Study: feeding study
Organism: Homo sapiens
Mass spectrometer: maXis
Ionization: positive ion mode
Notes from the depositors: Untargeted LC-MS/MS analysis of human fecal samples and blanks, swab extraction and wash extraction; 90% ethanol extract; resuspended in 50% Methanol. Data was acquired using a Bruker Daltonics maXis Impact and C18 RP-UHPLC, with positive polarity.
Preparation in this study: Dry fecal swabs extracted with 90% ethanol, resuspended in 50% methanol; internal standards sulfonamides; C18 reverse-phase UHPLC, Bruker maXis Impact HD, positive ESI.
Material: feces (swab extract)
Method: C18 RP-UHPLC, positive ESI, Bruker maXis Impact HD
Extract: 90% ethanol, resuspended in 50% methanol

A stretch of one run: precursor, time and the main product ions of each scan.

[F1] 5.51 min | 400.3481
98.0947;12
398.3327;470
400.3481;999

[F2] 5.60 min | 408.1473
97.0627;45
107.0819;66
109.0618;48
123.0776;57
139.0032;70
205.1217;53
206.0744;47
209.0721;52
219.0938;52
263.0755;999
264.0823;134
281.0884;254
291.0711;206
292.0681;47
309.0803;182
310.0853;45
353.2423;82
362.1436;70

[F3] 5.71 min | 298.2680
67.0524;376
81.0696;353
83.0833;626
91.0527;432
93.0683;834
95.0829;577
107.0828;781
109.0598;577
109.1009;999
119.0816;808
121.0980;759
123.0781;518
133.0975;551
137.0931;452
145.0996;406
147.1175;847
161.1274;396
175.1459;359

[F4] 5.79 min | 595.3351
123.0390;18
123.0766;18
124.0723;29
180.0981;999
181.0999;102
193.0815;16
195.0957;20
197.0714;15
209.0738;18
295.1448;18
303.1644;326
304.1671;63
305.1790;57
344.1677;21
345.1743;48
470.2569;54
471.2570;24
595.3284;15

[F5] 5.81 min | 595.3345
123.0379;31
124.0738;24
180.0982;999
181.1008;105
209.0750;23
237.1068;16
295.1115;18
301.1485;19
303.1643;350
304.1669;60
305.1736;33
323.1411;17
343.1595;25
344.1670;27
345.1718;16
468.2417;28
470.2526;35
471.2614;21

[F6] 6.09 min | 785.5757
209.0733;61
215.1733;77
309.2506;476
310.2545;152
337.2461;187
338.2466;92
339.2612;135
340.2662;58
355.2562;745
356.2587;286
357.2710;754
358.2740;233
373.2659;999
374.2683;368
375.2786;99
391.2769;450
392.2799;197
397.1761;66

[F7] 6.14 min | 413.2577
95.0836;9
109.0989;9
119.0837;9
121.0971;15
123.0387;10
123.0790;10
137.0537;8
139.0712;8
149.0922;7
161.1269;11
209.0726;10
223.0901;11
255.2056;21
273.2163;11
398.3361;10
411.1982;9
411.2384;108
413.2578;999

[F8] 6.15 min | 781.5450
197.0743;43
309.2521;600
310.2559;159
319.2342;42
325.2467;64
327.2635;51
337.2458;286
338.2461;79
355.2561;893
356.2594;305
357.2666;39
371.2504;147
372.2526;64
373.2661;999
374.2700;319
375.2757;51
391.2760;467
392.2801;114

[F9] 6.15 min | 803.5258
123.0393;37
137.0543;22
195.0970;20
209.0781;20
237.1050;20
255.1128;19
283.1102;21
369.1800;15
411.2416;579
412.2446;219
413.1777;30
413.2578;999
414.2618;281
415.1813;35
415.2663;42
431.2690;22
432.2697;16
801.3777;15

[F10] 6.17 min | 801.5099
411.2422;999
412.2456;256
413.2550;119
414.2592;29
429.2541;16

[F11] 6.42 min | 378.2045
93.0687;376
95.0837;371
105.0674;285
107.0835;449
109.0999;428
119.0835;374
121.0988;511
133.0991;615
135.1138;639
147.1140;636
149.1291;357
161.1289;718
175.1446;415
195.1342;266
201.1591;253
215.1748;335
357.2711;733
358.2754;999

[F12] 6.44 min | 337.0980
95.0859;104
105.0673;172
123.0786;150
145.0991;114
159.1136;183
169.0937;106
173.1283;149
175.1443;113
185.1295;146
211.1453;142
213.1628;115
225.1590;106
227.1728;106
241.1879;98
265.1876;109
295.2351;96
321.2506;564
337.0983;999

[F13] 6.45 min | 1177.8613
339.2616;58
340.2647;17
355.2562;21
357.2720;999
358.2754;263
359.2786;32
373.2664;26
375.2818;168
376.2856;45
393.2917;20
767.5673;23
768.5696;11
783.5631;13
785.5750;102
786.5789;64
787.5827;18

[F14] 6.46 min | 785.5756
195.1339;30
215.1761;34
221.1492;23
243.2054;27
247.1648;26
321.2518;28
337.2460;52
338.2490;27
339.2609;73
340.2642;27
355.2563;166
356.2592;68
357.2717;999
358.2757;259
359.2791;45
373.2664;95
374.2694;38
375.2802;38

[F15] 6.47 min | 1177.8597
167.1059;16
309.1326;11
339.2618;65
340.2609;17
355.2567;45
357.2714;999
358.2752;260
359.2772;24
373.2629;67
375.2803;121
376.2833;52
393.2976;11
531.2604;11
767.5668;22
783.5614;24
785.5731;86
786.5785;37
787.5822;21

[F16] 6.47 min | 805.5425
97.0643;18
123.0377;28
165.0870;20
181.0811;19
197.0737;33
209.0761;20
237.1061;21
251.1216;22
357.2708;48
411.1906;24
413.1666;26
413.2587;999
414.2605;260
415.1869;33
415.2724;321
416.2786;74
433.2845;30
803.3630;19

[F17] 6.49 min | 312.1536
103.0523;77
105.0318;33
109.0626;32
112.0751;57
131.0450;115
138.0873;33
141.0672;692
142.0700;89
149.0580;81
161.0558;35
169.0616;999
170.0655;103
197.0547;222
198.0615;44
199.0721;159
200.0764;32
227.0656;415
228.0682;76

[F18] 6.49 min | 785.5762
97.0623;49
123.0391;83
123.0778;56
137.0552;41
195.0943;41
197.0764;42
209.0737;96
223.0908;43
237.1058;60
255.1149;40
329.1510;39
339.2592;116
355.2562;97
356.2586;40
357.2715;999
358.2761;323
373.2636;116
783.3820;55

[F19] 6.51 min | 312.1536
103.0525;65
105.0340;73
109.0977;49
112.0741;93
123.0785;137
131.0467;171
138.0876;59
139.0047;56
141.0673;801
142.0711;71
149.0556;87
161.0562;99
169.0611;999
170.0634;81
187.0719;55
197.0569;290
199.0703;207
227.0664;331

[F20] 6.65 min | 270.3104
93.0667;18
95.0838;22
97.0616;11
102.1241;19
105.0685;16
107.0852;10
109.0992;15
123.0769;17
137.0570;12
137.0944;18
139.0053;13
147.1110;12
167.1041;18
184.2018;21
186.2177;311
187.2214;26
211.0876;9
270.3109;999

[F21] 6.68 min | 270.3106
85.0996;14
95.0860;12
97.0621;9
102.1257;36
103.1261;8
105.0665;13
109.0625;16
121.0981;12
123.0792;10
124.0846;9
137.0577;8
139.0039;12
139.0717;8
175.0267;9
184.2027;37
186.2180;321
187.2207;40
270.3106;999

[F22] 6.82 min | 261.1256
95.0835;75
123.0769;149
135.0770;70
161.0088;55
259.1111;183
261.1253;999

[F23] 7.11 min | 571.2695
123.0383;362
123.0771;256
137.0551;326
139.0707;222
166.0842;219
192.0986;387
197.0737;262
209.0760;259
225.0514;214
267.1165;238
310.1354;319
336.1521;249
338.1334;345
339.1329;231
373.1004;319
401.0956;222
458.1871;220
486.1828;999

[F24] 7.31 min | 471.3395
95.0843;155
121.0976;142
123.0389;280
123.0786;230
135.1147;156
137.0555;268
159.1162;139
165.0873;162
181.0804;284
193.0789;123
195.0984;160
197.0757;235
207.0989;127
209.0754;265
267.1182;201
317.2100;152
325.1573;122
471.3371;999

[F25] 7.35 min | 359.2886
81.0685;247
93.0685;234
95.0841;556
107.0838;496
109.0996;396
119.0833;212
121.0993;720
123.1145;183
133.0988;293
135.1142;999
147.1145;266
149.1301;720
161.1300;251
163.1447;480
175.1461;191
177.1616;200
195.1351;214
359.2885;344

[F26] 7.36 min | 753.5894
135.1142;74
149.1299;97
163.1452;97
177.1606;68
181.1191;45
191.1765;40
195.1351;98
209.1507;63
223.1657;42
245.2225;42
249.1811;77
263.1956;75
277.2112;37
323.2682;124
341.2777;164
342.2808;42
359.2887;999
360.2914;278

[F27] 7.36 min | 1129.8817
149.1296;28
163.1453;26
169.1192;26
177.1606;21
191.1756;21
195.1342;31
209.1496;30
223.1657;28
245.2219;22
249.1801;28
263.1967;25
277.2130;19
323.2677;41
341.2781;140
342.2821;36
359.2885;999
360.2919;262
361.2949;32

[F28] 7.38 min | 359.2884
81.0686;267
93.0684;277
95.0838;524
107.0837;528
109.0995;495
119.0838;161
121.0991;631
133.0990;252
135.1145;999
147.1136;315
149.1296;737
161.1301;183
163.1455;336
177.1246;181
189.1612;193
195.1346;192
263.1960;168
359.2877;353

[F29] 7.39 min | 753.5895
109.0993;40
135.1143;93
149.1298;120
151.1092;56
163.1454;109
177.1609;67
181.1202;39
195.1346;107
203.1758;37
209.1509;78
223.1659;36
249.1810;86
263.1962;82
323.2683;135
341.2793;169
342.2819;48
359.2885;999
360.2915;311

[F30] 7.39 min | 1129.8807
135.1153;31
149.1295;43
169.1203;25
181.1177;25
195.1345;38
205.1905;29
209.1496;32
223.1653;32
237.1776;30
245.2255;29
249.1826;30
263.1962;33
323.2673;67
341.2782;170
342.2827;34
359.2884;999
360.2918;288
361.2957;38

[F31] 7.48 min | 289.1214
85.0627;55
97.0628;87
101.0568;95
105.0691;56
109.0637;129
121.0989;158
123.0795;98
133.0982;89
135.0771;58
139.0067;91
159.1161;70
161.1257;63
169.0787;60
289.1212;999

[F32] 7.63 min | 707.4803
123.0408;28
123.0772;13
179.0661;12
179.1031;12
181.0799;21
197.0786;20
209.0768;27
235.1273;15
237.1043;19
253.1011;14
253.1378;13
269.1352;12
271.1100;13
329.1535;18
385.1776;20
403.1870;13
705.4081;11
707.4804;999

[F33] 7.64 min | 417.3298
97.0626;39
101.0577;40
109.0623;59
109.0988;42
123.0392;68
123.0791;55
137.0575;999
138.0600;72
163.0731;49
177.0893;102
179.1037;44
193.0815;38
197.0761;47
207.0974;82
209.0756;96
255.1146;57
361.2644;49
417.3305;46

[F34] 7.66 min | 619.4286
123.0397;21
123.0798;14
209.0751;14
289.9396;13
313.1576;13
329.1513;14
331.9511;21
351.9534;16
393.9643;36
413.9716;32
415.9663;29
455.9778;26
475.9843;36
477.9828;76
539.9974;198
540.9968;13
558.0087;75
619.4288;999

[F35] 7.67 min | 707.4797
97.0632;18
123.0391;26
123.0783;19
137.0540;13
139.0728;16
179.0644;18
181.0818;22
197.0780;12
209.0758;13
211.0942;18
223.0880;12
237.1070;18
253.1000;15
255.1163;19
295.1490;14
329.1496;16
705.3628;15
707.4796;999

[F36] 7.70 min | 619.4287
123.0389;14
137.0557;12
197.0771;11
209.0747;14
255.1140;15
329.1538;15
331.9462;16
351.9548;16
373.9548;12
393.9613;33
413.9703;19
415.9645;31
455.9814;27
475.9874;32
477.9822;62
539.9985;170
558.0054;48
619.4290;999

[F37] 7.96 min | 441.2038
97.0625;309
109.0642;296
109.0995;332
123.0395;999
123.0774;687
177.0854;282
179.0650;363
179.1000;294
181.0795;471
183.0609;310
195.0971;430
209.0770;686
223.0899;333
235.1273;244
237.1065;478
251.1208;303
267.1179;379
439.2212;362

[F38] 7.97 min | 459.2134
97.0631;104
101.0590;83
121.0996;103
123.0391;344
123.0768;122
135.0789;95
137.0564;274
137.0916;102
139.0744;123
165.0876;100
179.0677;124
179.1011;109
181.0806;169
197.0770;210
237.1079;109
253.1022;84
255.1161;285
457.3425;999

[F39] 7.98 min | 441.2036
121.0610;503
123.0395;631
123.0780;500
137.0934;460
139.0732;443
163.0716;408
165.0871;497
177.0873;350
179.0662;562
181.0789;377
193.0785;406
197.0767;388
209.0733;500
237.1068;999
251.1213;520
255.1184;383
267.1187;396
439.2251;465

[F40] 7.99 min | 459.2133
97.0649;167
121.0986;142
123.0395;249
123.0781;245
137.0544;231
157.0164;139
163.0693;136
165.0472;136
165.0880;257
181.0809;365
183.0608;201
195.0942;137
197.0763;312
209.0741;142
251.1203;167
255.1156;264
269.1339;147
457.3427;999

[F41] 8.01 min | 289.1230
95.0485;53
95.0850;119
97.0622;76
101.0574;77
107.0850;74
109.0614;75
113.0592;89
121.0099;61
121.0998;87
123.0795;124
125.0639;76
133.0143;54
135.0789;84
139.0729;57
169.0835;79
170.1077;60
287.1034;74
289.1214;999

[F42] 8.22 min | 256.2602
79.0530;67
88.0764;70
97.0637;67
98.0600;72
99.0424;129
102.0898;266
107.0822;60
109.1000;90
111.0426;110
119.0865;74
121.0971;61
123.0779;131
130.1207;81
137.0939;281
139.0742;128
179.1036;141
181.0794;71
256.2605;999

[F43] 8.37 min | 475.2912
123.0397;136
123.0783;77
137.0549;84
147.1141;50
179.1024;46
181.0807;67
193.0814;50
197.0760;70
209.0796;55
251.0444;999
252.0471;121
255.1169;50
307.1049;922
308.1105;197
363.1669;780
364.1714;183
419.2275;66
473.3121;44

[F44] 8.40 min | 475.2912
123.0401;281
123.0782;104
137.0554;99
179.1043;75
193.0790;98
195.0985;84
197.0755;118
209.0770;88
251.0437;999
252.0527;81
255.1161;133
271.1108;95
307.1061;853
308.1087;138
363.1657;742
364.1698;170
419.2320;107
473.3111;139

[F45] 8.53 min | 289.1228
93.0694;77
95.0850;62
97.0633;64
101.0588;100
107.0854;94
109.0997;106
119.0829;84
122.0678;57
123.0793;157
127.0741;53
137.0928;92
139.0760;54
153.0890;64
159.1162;71
165.0896;74
255.1243;70
287.1085;69
289.1228;999

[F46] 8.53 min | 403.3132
97.0635;156
109.0655;85
111.0424;85
121.0983;74
123.0399;180
123.0806;104
133.0983;76
139.0709;97
151.0740;101
169.0855;71
179.0651;124
181.0843;80
183.0602;164
197.0766;202
211.0916;124
255.1165;210
329.1548;113
403.3135;999

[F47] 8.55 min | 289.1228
81.0689;43
97.0638;47
109.1029;54
111.0431;47
111.0791;69
113.0585;60
123.0781;114
127.0739;40
137.0943;41
139.0740;78
139.1118;65
161.0916;36
165.0930;47
167.1063;42
175.1092;52
287.1095;130
289.1232;999

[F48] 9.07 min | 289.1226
81.0706;45
95.0843;87
97.0622;98
101.0582;60
107.0826;46
109.0624;55
111.0783;52
119.0841;76
121.1003;86
123.0798;209
125.0581;44
137.0943;78
139.1113;44
147.1130;61
153.0876;46
169.0842;58
287.1081;143
289.1215;999

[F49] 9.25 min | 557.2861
123.0403;999
137.0552;415
181.0815;765
195.0965;438
197.0763;539
209.0773;349
223.0919;471
235.1279;308
237.1089;391
255.1215;307
267.1150;343
295.1493;455
297.1289;291
309.1627;296
311.1419;391
313.1618;336
329.1546;313
557.2861;366

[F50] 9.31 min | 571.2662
123.0407;999
123.0797;349
137.0565;536
181.0822;483
183.0615;292
195.0974;444
197.0775;663
209.0754;464
237.1089;468
251.1218;280
255.1171;420
265.1028;286
267.1165;317
295.1471;374
313.1581;354
325.1562;494
327.1378;326
329.1515;727

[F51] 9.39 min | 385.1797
97.0642;178
109.0647;174
119.0841;196
121.0625;189
123.0396;597
123.0783;321
125.0213;152
137.0551;282
163.0732;185
165.0503;165
179.0657;200
179.1050;176
181.0798;317
183.0606;459
197.0744;293
223.0926;234
237.1068;216
255.1170;999

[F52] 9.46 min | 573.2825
123.0397;627
123.0791;274
137.0560;459
181.0815;764
183.0609;424
193.0826;311
195.0960;314
197.0770;713
211.0932;310
237.1082;402
255.1169;546
267.1191;417
295.1447;293
311.1404;298
313.1609;281
327.1385;308
329.1553;999
571.2670;276

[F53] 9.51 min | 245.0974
97.0642;61
107.0598;85
107.0859;74
123.0803;84
123.1143;63
124.0855;999
129.0549;60
148.0865;167
165.1114;53
167.1058;48
245.0960;217

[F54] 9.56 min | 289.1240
95.0475;41
97.0644;44
107.0862;43
109.0629;106
109.1007;45
111.0781;60
119.0865;62
121.1001;91
123.0783;140
124.0871;38
135.0800;50
137.0954;40
169.0840;39
187.1103;37
203.0986;40
243.1230;39
287.1222;55
289.1229;999

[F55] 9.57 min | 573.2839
123.0398;999
123.0798;510
137.0553;605
181.0826;637
183.0605;385
195.0969;480
197.0751;479
209.0774;658
211.0932;394
251.1242;318
253.0999;294
255.1192;608
267.1182;277
311.1444;393
327.1375;287
329.1563;807
571.4361;337
571.4574;395

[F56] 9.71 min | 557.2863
123.0406;999
123.0803;324
137.0569;559
181.0821;698
195.0965;508
197.0761;624
209.0766;306
223.0912;484
235.1272;362
237.1080;633
251.1246;455
255.1185;439
267.1165;315
281.1325;276
295.1484;355
311.1423;347
329.1512;265
557.2899;278

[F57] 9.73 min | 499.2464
123.0400;999
123.0783;339
137.0569;323
177.0879;498
179.0662;330
179.1041;254
181.0821;642
195.0972;433
197.0766;333
209.0763;501
223.0943;340
235.1271;402
237.1076;634
253.1026;333
255.1201;436
295.1480;429
497.2577;301
499.2517;279

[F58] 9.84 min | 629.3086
123.0410;999
137.0559;568
181.0826;416
195.0988;311
197.0774;452
209.0771;413
237.1078;529
251.1222;400
253.1046;307
255.1184;744
311.1427;448
323.1421;524
325.1602;330
327.1403;319
329.1545;827
341.1532;360
627.3060;319
627.4917;369

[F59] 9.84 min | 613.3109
123.0409;999
123.0788;510
137.0572;551
181.0821;712
195.0978;532
197.0764;374
209.0763;395
235.1276;360
237.1084;429
251.1234;357
255.1183;532
295.1497;543
309.1292;324
309.1647;367
311.1461;443
323.1459;339
329.1548;645
341.1561;449

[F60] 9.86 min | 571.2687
109.1004;298
123.0407;999
123.0795;463
137.0563;724
177.0886;454
181.0832;672
183.0616;406
195.0968;543
197.0762;555
209.0770;677
237.1076;555
255.1175;451
267.1211;352
309.1281;299
311.1421;307
313.1603;481
329.1541;632
569.2851;439

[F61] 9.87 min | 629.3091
123.0410;772
123.0793;388
137.0563;823
177.0894;375
181.0818;819
193.0825;384
195.0981;596
197.0768;720
209.0768;626
211.0914;342
237.1084;463
253.1019;369
255.1199;676
311.1430;485
325.1610;476
329.1564;999
341.1551;368
385.1845;358

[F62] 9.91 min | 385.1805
95.0453;154
109.0641;157
109.1005;184
121.0617;282
123.0415;657
123.0796;260
137.0961;198
139.0728;159
179.0666;213
179.1045;267
181.0828;487
183.0613;490
195.0969;212
197.0777;167
209.0761;251
225.0708;165
237.1064;383
255.1185;999

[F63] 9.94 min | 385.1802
99.0428;182
111.0795;188
115.0740;194
121.0615;328
123.0406;604
123.0799;427
123.1152;164
137.0566;309
137.0950;221
165.0891;167
179.0682;182
179.1046;172
181.0820;396
183.0619;698
195.0967;249
197.0775;430
237.1079;440
255.1185;999

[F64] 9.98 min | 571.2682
123.0406;999
123.0805;372
137.0563;411
179.0658;435
181.0813;724
193.0809;417
195.0980;424
197.0769;568
209.0768;710
223.0923;521
237.1074;698
251.1243;295
255.1182;489
267.1182;446
295.1487;386
309.1293;297
311.1422;388
329.1559;846

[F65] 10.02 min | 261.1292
93.0676;21
97.0648;30
99.0434;22
119.0835;29
121.0992;31
123.0444;25
123.0791;42
131.0828;22
137.0914;30
145.0988;25
159.1157;29
161.0966;23
163.0721;21
179.1064;25
189.0881;44
259.1092;229
261.1290;999

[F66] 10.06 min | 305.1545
97.0654;34
107.0845;25
109.1006;35
111.0434;37
121.0982;47
123.0796;79
133.1006;42
137.0927;38
139.0778;32
149.0932;25
151.0737;27
169.0839;44
219.1367;36
247.0909;34
249.1063;47
251.0891;31
303.1430;99
305.1548;999

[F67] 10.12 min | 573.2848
123.0415;994
137.0563;363
179.0654;403
179.1034;449
181.0820;999
195.0977;543
197.0771;691
209.0772;413
223.0924;321
237.1075;588
253.1394;360
255.1189;699
267.1183;335
311.1462;408
327.1391;371
329.1535;992
571.4636;775
573.2881;323

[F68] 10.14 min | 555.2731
123.0406;999
123.0797;399
137.0566;409
181.0823;847
195.0972;390
197.0771;404
209.0763;432
223.0926;532
237.1081;891
251.1246;428
253.1393;391
255.1222;448
281.1322;382
295.1493;466
309.1292;383
311.1456;564
313.1591;362
552.6332;865

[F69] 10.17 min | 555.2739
123.0407;999
123.0800;590
137.0562;508
181.0818;644
193.0820;400
195.0979;578
197.0768;494
209.0764;544
223.0934;386
235.1273;401
237.1082;535
253.1394;341
267.1188;391
295.1139;361
295.1504;639
311.1450;431
551.6255;381
552.6319;939

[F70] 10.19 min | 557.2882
123.0407;999
123.0796;422
137.0563;459
179.0663;300
181.0826;576
195.0974;424
197.0767;424
209.0764;333
235.1272;268
237.1072;423
255.1194;273
267.1181;252
283.1129;293
295.1107;265
295.1520;274
311.1440;269
313.1606;311
557.2863;277

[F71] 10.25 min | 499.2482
109.1008;272
123.0411;999
123.0788;308
137.0567;335
163.0720;203
177.0877;205
179.1043;214
181.0826;644
195.0969;206
197.0773;308
223.0911;233
237.1076;476
251.1256;225
253.1041;245
255.1195;481
267.1178;222
295.1466;240
499.2505;246

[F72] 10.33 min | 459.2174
95.0854;291
99.0430;270
111.0799;244
121.0635;246
123.0409;999
123.0800;626
137.0565;415
139.0749;204
177.0892;253
179.0681;210
181.0813;648
183.0605;226
193.0842;244
195.0974;326
197.0759;563
237.1089;276
255.1187;571
269.1334;250

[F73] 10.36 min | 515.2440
123.0416;999
123.0784;574
137.0564;475
139.0746;333
179.1036;297
181.0825;817
183.0636;300
193.0816;411
195.0975;441
197.0759;557
209.0781;608
211.0936;295
237.1079;462
255.1187;590
267.1215;432
269.1358;272
325.1589;388
513.2645;403

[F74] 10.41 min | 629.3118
123.0407;788
123.0810;382
137.0560;470
181.0822;686
193.0838;376
197.0778;508
209.0773;511
223.0938;344
237.1086;357
255.1192;638
295.1492;455
311.1453;405
313.1617;493
323.1440;391
325.1616;527
329.1545;999
341.1526;332
627.5261;699
